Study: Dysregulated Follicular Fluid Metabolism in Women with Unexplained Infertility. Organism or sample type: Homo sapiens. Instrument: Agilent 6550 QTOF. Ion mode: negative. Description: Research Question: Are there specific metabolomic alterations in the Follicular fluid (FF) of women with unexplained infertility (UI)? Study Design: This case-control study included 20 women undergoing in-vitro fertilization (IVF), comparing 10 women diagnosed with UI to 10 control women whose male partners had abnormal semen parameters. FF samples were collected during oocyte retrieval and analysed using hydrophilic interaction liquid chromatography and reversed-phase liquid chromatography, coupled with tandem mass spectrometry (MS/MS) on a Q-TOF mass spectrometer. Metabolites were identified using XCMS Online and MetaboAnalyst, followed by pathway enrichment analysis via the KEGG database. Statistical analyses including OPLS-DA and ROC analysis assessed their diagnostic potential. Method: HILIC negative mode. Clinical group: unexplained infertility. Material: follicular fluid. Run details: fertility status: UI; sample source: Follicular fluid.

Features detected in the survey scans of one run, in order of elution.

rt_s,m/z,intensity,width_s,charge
858,324.0686,5.5e2,6,-
858,100.9452,5.4e2,11,-
858,171.0651,4.7e2,42,-
862,284.9960,9.4e2,15,-
862,246.0523,8.3e2,25,-
862,358.9979,7.1e2,34,-
862,336.9926,7.0e2,16,-
862,120.9900,6.4e2,34,-
862,310.9896,5.6e2,12,-
862,195.9056,5.5e2,42,-
862,267.0660,5.2e2,14,-
862,435.3117,4.9e2,114,-
862,468.3779,4.1e2,21,-
864,174.0405,9.8e2,8,-
864,242.9930,9.4e2,12,-
864,389.0785,6.4e2,27,-
864,366.9909,6.4e2,11,-
864,139.0022,6.4e2,93,-
864,419.0164,6.2e2,13,-
864,373.9025,3.9e2,14,-
864,457.0177,3.8e2,13,-
864,332.9159,3.4e2,25,-
866,291.0132,1.1e3,16,-
866,325.0032,9.8e2,8,-
866,354.9966,7.8e2,29,-
866,257.0703,7.0e2,36,-
866,186.8736,6.2e2,78,-
866,391.0086,6.2e2,12,-
866,165.0197,5.8e2,25,-
866,288.0644,3.2e2,14,-
866,395.2063,3.0e2,13,-
867,202.9942,1.1e3,17,-
867,246.0475,8.8e2,25,-
867,166.9939,8.7e2,81,-
867,190.0150,8.6e2,23,-
867,206.9882,8.0e2,16,-
867,213.0038,6.9e2,13,-
867,389.0069,6.1e2,21,-
867,114.9357,5.9e2,81,-
867,378.9973,5.7e2,18,-
867,375.0015,4.5e2,24,-
867,370.1202,4.4e2,43,-
867,461.0143,3.7e2,22,-
868,268.9855,9.1e2,39,-
868,274.9965,9.0e2,33,-
868,156.9917,8.1e2,12,-
868,135.0062,5.6e2,62,-
868,198.8055,4.0e2,16,-
869,300.0390,7.9e2,16,-
869,258.8199,4.6e2,32,-
869,366.2733,4.5e2,27,-
869,613.3598,4.3e2,22,-
869,340.2022,4.0e2,27,-
869,451.0023,4.0e2,20,-
869,309.1725,3.4e2,24,-
870,300.9905,1.1e3,18,-
870,240.9903,9.7e2,68,-
870,248.0395,9.7e2,13,-
870,312.9936,8.6e2,35,-
870,286.9951,8.6e2,17,-
870,346.9976,8.5e2,56,-
870,433.0567,8.2e2,14,-
870,304.9981,7.4e2,21,-
870,465.3602,7.0e2,16,-
870,307.0024,7.0e2,41,-
870,295.0271,5.9e2,15,-
870,276.0494,5.0e2,12,-
870,385.0032,4.5e2,12,-
870,134.9805,4.2e2,14,-
873,283.2636,1.0e3,176,-
873,284.9905,9.0e2,12,-
873,327.0080,8.9e2,31,-
873,349.0017,8.0e2,57,-
873,236.9982,7.5e2,33,-
873,180.0569,6.6e2,27,-
873,329.0031,6.1e2,12,-
873,391.0956,5.2e2,34,-
873,431.0066,4.4e2,24,-
873,317.5253,4.3e2,23,-
873,100.9467,3.7e2,12,-
873,144.9918,3.7e2,20,-
876,280.9915,8.7e2,13,-
876,146.0241,8.3e2,78,-
876,308.9952,7.5e2,35,-
876,220.8459,7.0e2,28,-
876,154.9949,6.0e2,17,-
876,398.9987,5.9e2,20,-
876,270.9806,5.8e2,11,-
876,324.8404,5.5e2,46,-
876,225.0601,4.1e2,18,-
876,416.0856,3.1e2,17,-
879,365.2691,1.1e3,149,-
879,262.9962,8.4e2,42,-
879,242.9868,7.8e2,19,-
879,356.9993,6.6e2,20,-
879,380.9978,6.4e2,12,-
879,193.0537,5.7e2,17,-
879,184.8501,4.6e2,16,-
879,147.0286,4.2e2,30,-
879,357.1196,4.2e2,17,-
879,208.9345,4.0e2,24,-
879,437.0082,3.6e2,21,-
880,232.9860,1.1e3,42,-
880,229.0115,9.4e2,13,-
880,255.2309,8.8e2,11,-
880,273.0345,7.0e2,56,-
880,343.0011,6.6e2,22,-
880,148.0380,5.4e2,27,-
880,299.0778,5.1e2,22,-
880,691.1511,4.8e2,16,-
880,201.8761,3.7e2,33,-
880,426.9969,3.6e2,17,-
880,202.0520,3.5e2,15,-
881,296.9931,8.8e2,28,-
881,304.9940,8.4e2,11,-
881,485.2860,5.6e2,27,-
881,463.0186,4.9e2,11,-
881,241.0605,4.6e2,12,-
881,424.9999,4.5e2,13,-
882,298.9934,1.0e3,38,-
882,300.9961,1.0e3,11,-
882,238.0508,8.2e2,25,-
882,153.0188,7.8e2,99,-
882,276.9931,7.8e2,46,-
882,354.0526,6.9e2,10,-
882,212.0697,6.7e2,32,-
882,403.0313,5.3e2,32,-
882,135.9708,5.3e2,46,-
882,337.0937,5.0e2,23,-
882,376.9969,4.7e2,23,-
882,644.2463,4.5e2,101,-
882,132.0438,3.8e2,20,-
884,243.8193,1.1e3,68,-
884,287.8355,7.3e2,48,-
884,364.9954,6.4e2,21,-
884,268.9924,6.2e2,16,-
884,340.9980,5.9e2,22,-
884,238.9904,5.8e2,14,-
884,148.9852,4.9e2,18,-
884,239.0861,3.5e2,26,-
887,194.0459,9.3e2,24,-
887,255.0742,8.0e2,10,-
887,210.0551,7.2e2,18,-
887,157.0130,7.1e2,68,-
887,489.3571,6.5e2,96,-
887,266.8267,6.2e2,10,-
887,465.3534,6.1e2,17,-
887,258.8219,5.3e2,23,-
887,413.0074,4.9e2,17,-
887,187.9409,4.9e2,27,-
887,557.1456,4.2e2,18,-
887,481.3539,4.2e2,24,-
887,112.0064,3.1e2,16,-
890,234.9881,1.1e3,49,-
890,293.1799,9.5e2,22,-
890,267.1239,6.8e2,35,-
890,395.0071,5.3e2,35,-
890,171.9914,4.1e2,27,-
891,310.9900,6.8e2,28,-
891,253.0172,6.1e2,15,-
891,391.0152,4.7e2,21,-
891,608.2661,3.3e2,7,-
892,332.9946,8.5e2,24,-
892,196.0271,8.3e2,29,-
892,303.8305,7.8e2,71,-
892,336.9966,7.7e2,12,-
892,354.9909,6.4e2,16,-
892,154.9475,6.1e2,55,-
892,104.9961,5.5e2,36,-
892,185.0033,5.3e2,18,-
892,321.1702,5.3e2,31,-
892,435.3118,4.2e2,21,-
892,144.0432,3.8e2,12,-
894,295.0272,5.5e2,16,-
894,535.4008,3.3e2,14,-
894,270.0727,2.6e2,15,-
897,252.9952,1.1e3,39,-
897,255.0770,6.0e2,20,-
897,199.0016,5.9e2,10,-
897,122.0243,5.6e2,101,-
897,119.0158,4.7e2,11,-
897,375.0016,4.3e2,20,-
897,100.0040,4.1e2,16,-
899,251.0367,1.0e3,47,-
899,294.9930,7.9e2,30,-
899,222.9990,7.3e2,14,-
899,186.9997,7.0e2,23,-
899,326.9984,7.0e2,19,-
899,379.0049,5.6e2,26,-
899,137.0393,5.2e2,12,-
899,337.2065,3.5e2,30,-
900,314.9969,8.3e2,12,-
900,243.0324,7.8e2,25,-
900,322.9885,7.6e2,30,-
900,198.8071,6.7e2,10,-
900,266.8258,5.8e2,20,-
900,224.9979,5.4e2,35,-
900,398.9999,5.1e2,13,-
900,303.0074,4.6e2,8,-
900,627.3742,3.6e2,34,-
900,138.9954,3.6e2,7,-
900,231.9333,3.5e2,7,-
901,356.9924,8.0e2,24,-
901,401.0001,7.6e2,22,-
901,194.0484,5.2e2,12,-
902,298.1559,8.4e2,43,-
902,280.9845,7.8e2,12,-
902,174.9526,7.5e2,93,-
902,386.9984,5.5e2,15,-
902,112.0403,5.4e2,30,-
902,273.5384,4.3e2,9,-
902,377.0082,4.1e2,15,-
902,317.5273,4.0e2,21,-
903,325.0072,9.6e2,21,-
903,192.9898,7.5e2,25,-
903,198.0400,6.7e2,23,-
903,130.9927,6.6e2,39,-
903,206.9881,6.6e2,16,-
903,354.9991,6.2e2,11,-
903,195.0648,5.3e2,19,-
903,100.9251,4.3e2,11,-
903,207.0058,4.0e2,20,-
903,118.9813,3.7e2,26,-
903,196.8766,3.5e2,17,-
904,278.9932,9.8e2,27,-
904,110.9748,8.4e2,69,-
904,312.9971,7.6e2,30,-
904,463.3357,6.4e2,18,-
904,250.0398,5.6e2,40,-
904,510.2797,5.0e2,34,-
904,340.2026,4.9e2,88,-
904,299.1533,4.9e2,14,-
904,449.0916,4.7e2,19,-
904,120.9916,4.4e2,10,-
907,334.9951,8.5e2,25,-
907,280.8247,8.4e2,126,-
907,267.0075,7.7e2,11,-
907,308.1125,6.9e2,17,-
907,410.1134,4.1e2,16,-
907,156.9434,3.6e2,22,-
910,241.8217,1.1e3,24,-
910,298.9969,9.2e2,9,-
910,177.0379,7.9e2,10,-
910,273.0333,6.6e2,8,-
910,254.0476,6.5e2,26,-
910,308.1064,6.1e2,9,-
910,114.9360,5.4e2,12,-
910,404.9990,4.1e2,11,-
910,159.0290,3.9e2,8,-
910,353.1981,3.7e2,14,-
911,301.8340,1.1e3,91,-
911,332.9995,9.1e2,10,-
911,351.0019,8.2e2,22,-
911,242.8523,6.0e2,20,-
911,459.0836,5.9e2,88,-
911,342.9926,5.9e2,9,-
911,202.0535,3.9e2,12,-
911,371.9023,3.0e2,9,-
912,228.9914,1.1e3,24,-
912,180.9896,9.7e2,49,-
912,171.0180,7.9e2,13,-
912,320.9892,6.7e2,34,-
912,254.0401,5.7e2,19,-
912,361.0109,5.5e2,24,-
912,238.0518,5.3e2,12,-
912,309.1737,4.3e2,17,-
912,449.1002,4.3e2,49,-
912,479.0110,3.8e2,15,-
912,135.0653,3.0e2,9,-
913,419.0778,7.3e2,15,-
913,285.0407,7.1e2,40,-
913,139.0000,4.6e2,16,-
914,512.2951,1.1e3,26,-
914,129.0181,6.8e2,39,-
914,210.9335,6.0e2,32,-
914,172.9988,5.4e2,10,-
914,437.3285,4.3e2,16,-
914,258.8176,4.1e2,14,-
914,507.3667,3.3e2,7,-
915,278.8277,1.0e3,148,-
915,391.0881,7.5e2,20,-
915,208.9330,7.2e2,49,-
915,243.0291,6.0e2,19,-
915,645.2348,3.7e2,13,-
915,270.0671,3.2e2,12,-
916,233.0042,9.2e2,14,-
916,322.9924,8.0e2,45,-
916,326.9998,7.2e2,11,-
919,176.0128,1.1e3,93,-
919,292.9876,9.1e2,36,-
919,218.8140,8.0e2,23,-
919,258.9831,7.8e2,53,-
919,190.0132,7.8e2,30,-
919,401.0062,7.0e2,12,-
919,331.0032,6.8e2,40,-
919,371.0994,5.4e2,23,-
919,144.9924,5.4e2,12,-
919,134.9745,5.1e2,21,-
919,519.4039,4.7e2,59,-
919,115.0023,3.9e2,13,-
919,112.0137,3.6e2,21,-
922,252.9922,1.1e3,35,-
922,178.9953,1.0e3,13,-
922,282.9900,9.9e2,19,-
922,255.2322,9.9e2,140,-
922,132.9937,8.3e2,11,-
922,276.9973,8.0e2,42,-
922,145.0139,7.4e2,46,-
922,257.0682,6.9e2,11,-
922,194.9865,6.8e2,12,-
922,327.1834,6.2e2,58,-
922,460.0806,5.3e2,61,-
922,260.9213,4.2e2,12,-
922,645.2412,3.9e2,58,-
922,397.2244,3.9e2,32,-
924,226.9933,7.6e2,35,-
924,308.9964,7.5e2,30,-
924,240.9929,7.4e2,14,-
924,465.3570,7.4e2,56,-
924,154.9446,6.0e2,21,-
924,199.0040,5.4e2,14,-
924,222.8110,5.2e2,22,-
924,451.0117,4.5e2,15,-
924,428.9990,4.2e2,16,-
924,431.0028,4.1e2,17,-
925,280.9908,9.0e2,19,-
925,397.0020,5.5e2,13,-
925,180.0325,5.1e2,25,-
925,149.0081,4.1e2,18,-
925,465.2500,4.1e2,32,-
925,268.8011,3.9e2,13,-
925,549.1995,3.1e2,11,-
925,152.0340,2.9e2,11,-
926,152.9943,9.8e2,51,-
926,267.0000,9.4e2,22,-
926,212.9974,8.6e2,20,-
926,351.0064,8.5e2,36,-
926,254.0453,7.2e2,12,-
926,382.9983,6.8e2,11,-
926,190.0158,6.8e2,25,-
926,109.0281,6.7e2,46,-
926,224.9993,6.6e2,19,-
926,294.1819,4.9e2,14,-
926,469.0179,3.2e2,11,-
927,273.0347,9.9e2,25,-
927,234.9912,9.0e2,17,-
927,419.0808,8.4e2,6,-
927,171.0197,7.3e2,35,-
927,295.0312,7.1e2,10,-
927,108.0212,6.7e2,94,-
927,348.9936,6.6e2,14,-
927,294.9966,6.0e2,10,-
927,379.0026,5.9e2,20,-
927,135.9711,5.7e2,41,-
927,355.0998,4.3e2,21,-
927,426.9762,3.7e2,13,-
928,130.9924,7.6e2,24,-
928,238.9926,7.3e2,6,-
928,288.9919,7.3e2,18,-
928,262.9927,7.0e2,19,-
928,409.0164,4.9e2,13,-
931,314.9873,8.0e2,11,-
931,215.0328,7.7e2,8,-
931,236.9156,7.3e2,75,-
931,358.9940,6.7e2,28,-
931,298.1514,5.8e2,18,-
931,260.9952,5.7e2,25,-
931,391.0087,5.1e2,7,-
931,359.1073,4.4e2,18,-
931,495.3039,4.1e2,19,-
933,194.9889,1.0e3,42,-
933,157.8702,8.2e2,15,-
933,287.0508,7.8e2,18,-
933,176.8273,7.3e2,30,-
933,512.2926,7.2e2,29,-
933,636.0603,6.8e2,110,-
933,172.9580,6.6e2,20,-
933,327.1810,5.8e2,17,-
933,396.9893,5.4e2,18,-
933,193.0489,5.3e2,19,-
933,101.0228,5.2e2,80,-
933,403.0075,4.5e2,19,-
933,407.0024,4.4e2,9,-
933,481.3531,4.3e2,40,-
933,373.9024,4.2e2,42,-
933,255.0521,4.0e2,7,-
933,353.0882,3.9e2,20,-
933,465.0099,3.4e2,12,-
934,431.0170,5.1e2,9,-
934,156.9936,5.0e2,16,-
934,418.1245,4.8e2,33,-
934,448.0606,4.6e2,45,-
934,195.0657,4.3e2,14,-
934,196.8778,4.0e2,36,-
934,312.9088,3.6e2,19,-
936,291.0041,1.0e3,14,-
936,310.9938,9.6e2,6,-
936,206.9920,7.7e2,20,-
936,114.9359,4.6e2,34,-
936,115.0393,3.0e2,15,-
